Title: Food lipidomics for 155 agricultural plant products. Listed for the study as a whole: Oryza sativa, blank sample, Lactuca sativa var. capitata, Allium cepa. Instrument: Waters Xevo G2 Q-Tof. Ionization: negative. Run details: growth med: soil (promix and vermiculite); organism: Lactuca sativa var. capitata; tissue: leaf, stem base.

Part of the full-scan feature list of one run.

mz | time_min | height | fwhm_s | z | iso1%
136.048 | 8.81 | 2.4e2 | 2 | - | -
769.437 | 8.81 | 1.6e2 | 2 | - | -
187.943 | 8.82 | 3.9e2 | 1 | - | -
1049.847 | 8.82 | 2.4e2 | 2 | - | -
591.607 | 8.82 | 1.5e2 | 2 | - | -
734.464 | 8.82 | 1.9e2 | 2 | - | -
694.448 | 8.82 | 3.5e2 | 4 | - | -
134.036 | 8.82 | 3.0e2 | 2 | - | -
158.977 | 8.83 | 4.8e2 | 2 | - | -
130.042 | 8.84 | 1.6e2 | 3 | - | -
669.444 | 8.84 | 4.1e2 | 3 | - | -
124.050 | 8.84 | 4.9e2 | 1 | - | -
148.053 | 8.85 | 2.3e2 | 3 | - | -
1049.864 | 8.85 | 2.1e2 | 2 | - | -
127.047 | 8.85 | 1.8e2 | 1 | - | -
793.432 | 8.86 | 2.5e2 | 1 | - | -
216.909 | 8.86 | 1.8e2 | 2 | - | -
174.957 | 8.86 | 1.5e2 | 4 | - | -
937.528 | 8.87 | 3.7e2 | 1 | - | -
673.474 | 8.87 | 2.6e2 | 3 | - | -
951.498 | 8.87 | 2.2e2 | 3 | - | -
195.817 | 8.88 | 1.9e2 | 2 | - | -
758.469 | 8.88 | 1.8e2 | 3 | - | -
144.880 | 8.88 | 3.8e2 | 4 | - | -
320.717 | 8.88 | 2.2e2 | 2 | - | -
195.811 | 8.88 | 2.9e2 | 4 | - | -
197.809 | 8.88 | 2.9e2 | 3 | - | -
138.019 | 8.88 | 1.8e2 | 1 | - | -
142.882 | 8.89 | 2.6e2 | 1 | - | -
324.711 | 8.89 | 3.2e2 | 1 | - | -
123.054 | 8.89 | 2.4e2 | 1 | - | -
696.473 | 8.90 | 5.8e2 | 2 | - | -
937.539 | 8.90 | 2.7e2 | 4 | - | -
322.712 | 8.90 | 2.1e2 | 4 | - | -
144.887 | 8.90 | 2.2e2 | 2 | - | -
791.413 | 8.91 | 1.9e2 | 4 | - | -
669.460 | 8.91 | 6.5e2 | 1 | - | -
139.010 | 8.91 | 1.7e2 | 1 | - | -
106.042 | 8.92 | 4.5e2 | 1 | - | -
158.978 | 8.92 | 5.7e2 | 4 | - | -
120.057 | 8.92 | 1.5e2 | 6 | - | -
938.531 | 8.93 | 2.8e2 | 3 | - | -
793.421 | 8.93 | 2.6e2 | 2 | - | -
127.047 | 8.94 | 2.2e2 | 2 | - | -
937.526 | 8.94 | 1.9e2 | 2 | - | -
699.490 | 8.95 | 1.5e2 | 2 | - | -
137.034 | 8.96 | 1.5e2 | 3 | - | -
673.478 | 8.96 | 2.1e2 | 2 | - | -
320.715 | 8.96 | 2.0e2 | 3 | - | -
691.439 | 8.96 | 2.0e2 | 2 | - | -
219.843 | 8.97 | 2.1e2 | 2 | - | -
124.053 | 8.97 | 2.1e2 | 1 | - | -
106.041 | 8.98 | 2.3e2 | 1 | - | -
669.446 | 8.98 | 5.0e2 | 6 | - | -
142.884 | 8.98 | 3.1e2 | 2 | - | -
144.885 | 8.99 | 2.3e2 | 1 | - | -
134.036 | 8.99 | 1.7e2 | 1 | - | -
697.479 | 9.00 | 3.0e2 | 3 | - | -
110.039 | 9.00 | 1.7e2 | 2 | - | -
146.964 | 9.00 | 2.2e2 | 2 | - | -
169.875 | 9.01 | 1.8e2 | 1 | - | -
694.463 | 9.01 | 3.3e2 | 2 | - | -
123.057 | 9.01 | 2.8e2 | 2 | - | -
696.478 | 9.02 | 4.8e2 | 2 | - | -
937.526 | 9.02 | 3.3e2 | 4 | - | -
136.052 | 9.02 | 2.8e2 | 2 | - | -
322.710 | 9.03 | 4.2e2 | 1 | - | -
697.473 | 9.03 | 4.1e2 | 8 | - | -
125.038 | 9.03 | 2.2e2 | 1 | - | -
124.051 | 9.04 | 1.9e2 | 2 | - | -
696.467 | 9.04 | 4.5e2 | 2 | - | -
106.040 | 9.05 | 2.9e2 | 1 | - | -
142.884 | 9.05 | 3.3e2 | 2 | - | -
673.477 | 9.06 | 2.5e2 | 2 | - | -
870.632 | 9.06 | 1.9e2 | 3 | - | -
157.931 | 9.06 | 1.6e2 | 2 | - | -
286.754 | 9.06 | 1.5e2 | 2 | - | -
1504.005 | 9.07 | 3.2e2 | 2 | - | -
938.546 | 9.07 | 2.5e2 | 6 | - | -
952.507 | 9.07 | 1.6e2 | 2 | - | -
699.481 | 9.07 | 1.6e2 | 2 | - | -
158.976 | 9.08 | 6.0e2 | 2 | - | -
698.481 | 9.08 | 1.7e2 | 3 | - | -
167.884 | 9.09 | 1.4e2 | 2 | - | -
485.292 | 9.09 | 1.6e2 | 2 | - | -
123.058 | 9.10 | 2.1e2 | 2 | - | -
322.719 | 9.10 | 2.8e2 | 1 | - | -
195.813 | 9.11 | 2.9e2 | 6 | - | -
734.461 | 9.11 | 2.0e2 | 5 | - | -
672.464 | 9.11 | 5.6e2 | 7 | 1 | 43
1352.868 | 9.11 | 2.2e2 | 1 | - | -
106.043 | 9.12 | 2.8e2 | 2 | - | -
756.441 | 9.13 | 2.7e2 | 4 | - | -
1353.859 | 9.13 | 2.5e2 | 1 | - | -
729.432 | 9.13 | 2.3e2 | 2 | - | -
778.430 | 9.13 | 2.0e2 | 2 | - | -
146.963 | 9.13 | 1.6e2 | 2 | - | -
148.047 | 9.13 | 1.5e2 | 2 | - | -
142.881 | 9.14 | 3.2e2 | 6 | - | -
195.812 | 9.15 | 1.5e2 | 1 | - | -
